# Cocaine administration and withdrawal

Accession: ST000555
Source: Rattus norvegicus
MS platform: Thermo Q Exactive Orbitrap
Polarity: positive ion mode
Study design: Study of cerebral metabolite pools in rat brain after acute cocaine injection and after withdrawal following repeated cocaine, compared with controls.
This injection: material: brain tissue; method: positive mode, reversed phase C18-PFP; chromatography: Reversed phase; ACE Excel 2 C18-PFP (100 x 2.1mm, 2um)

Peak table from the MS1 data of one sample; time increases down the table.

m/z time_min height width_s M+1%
603.5 5.41 2.2e4 4 -
167.1 5.42 7.9e4 5 -
378.3 5.42 7.1e4 5 -
368.3 5.42 5.0e4 3 -
373.3 5.42 4.0e4 4 -
619.4 5.42 2.8e4 3 -
390.2 5.42 2.7e4 11 -
279.1 5.42 2.7e4 2 -
592.6 5.42 2.4e4 5 -
728.5 5.42 2.3e4 5 -
387.3 5.42 2.2e4 4 -
512.2 5.42 2.2e4 5 -
494.4 5.42 1.1e5 2 32
191.2 5.42 5.3e4 5 -
316.1 5.42 4.9e4 5 -
302.1 5.42 4.7e4 4 -
666.1 5.42 4.7e4 7 -
568.6 5.42 3.6e4 2 -
447.4 5.42 2.4e4 5 -
437.4 5.42 2.4e4 4 -
561.5 5.42 2.4e4 5 -
551.2 5.42 2.4e4 3 -
697.6 5.42 2.3e4 14 -
538.2 5.42 2.2e4 6 -
146.2 5.42 2.2e4 4 -
186.2 5.43 1.1e5 5 -
318.2 5.43 7.0e4 4 -
114.2 5.43 6.1e4 4 -
104.3 5.43 5.7e4 24 -
300.2 5.43 4.1e4 3 -
200.1 5.43 3.8e4 4 -
516.3 5.43 3.5e4 7 -
376.1 5.43 3.4e4 3 -
317.5 5.43 3.2e4 6 -
380.2 5.43 2.9e4 4 -
474.3 5.43 2.9e4 3 -
696.5 5.43 2.9e4 6 -
481.1 5.43 2.8e4 4 -
772.5 5.43 2.6e4 2 -
416.4 5.43 2.3e4 5 -
428.2 5.43 2.3e4 4 -
417.4 5.43 2.3e4 5 -
694.4 5.43 2.2e4 4 -
261.2 5.43 2.2e4 4 -
640.4 5.44 6.5e4 3 -
714.2 5.44 6.4e4 2 -
668.2 5.44 5.0e4 5 -
674.5 5.44 3.7e4 5 -
719.5 5.44 3.6e4 2 -
898.5 5.44 2.2e4 17 -
684.6 5.44 2.2e4 4 62
722.5 5.44 5.3e4 4 -
641.4 5.44 5.1e4 6 -
630.4 5.44 4.8e4 2 38
639.5 5.44 4.5e4 4 -
679.5 5.44 4.4e4 3 64
586.4 5.44 4.4e4 3 46
766.4 5.44 4.2e4 2 55
723.6 5.44 4.0e4 2 -
718.6 5.44 3.2e4 4 -
601.5 5.44 2.6e4 3 -
386.3 5.44 2.2e4 5 -
312.7 5.44 2.2e4 4 -
634.4 5.45 7.1e4 3 61
846.4 5.45 6.9e4 5 -
544.4 5.45 5.6e4 2 45
595.4 5.45 5.5e4 4 -
551.5 5.45 4.9e4 3 -
498.5 5.45 4.3e4 2 52
692.2 5.45 4.1e4 5 -
678.4 5.45 4.1e4 4 -
552.5 5.45 3.2e4 4 -
432.4 5.45 3.1e4 9 -
644.0 5.45 3.0e4 4 -
319.1 5.45 2.9e4 5 -
558.4 5.45 2.7e4 7 -
557.5 5.45 2.7e4 2 -
331.2 5.45 2.4e4 4 -
727.7 5.45 2.3e4 3 -
615.3 5.45 2.2e4 9 -
590.4 5.46 9.8e4 2 56
502.3 5.46 8.4e4 3 -
458.3 5.46 8.3e4 2 -
546.4 5.46 8.2e4 3 49
459.4 5.46 5.9e4 4 -
415.4 5.46 5.5e4 3 -
503.4 5.46 4.8e4 3 -
498.3 5.46 4.1e4 7 -
454.4 5.46 3.8e4 3 -
327.3 5.46 3.5e4 5 -
366.3 5.46 3.2e4 3 -
410.4 5.46 3.1e4 3 45
600.4 5.46 2.6e4 3 -
423.4 5.46 2.5e4 4 -
326.3 5.46 2.3e4 5 -
168.3 5.46 2.2e4 6 -
463.5 5.47 7.0e4 2 41
419.4 5.47 6.7e4 2 -
414.3 5.47 5.0e4 3 -
610.3 5.47 3.5e4 13 -
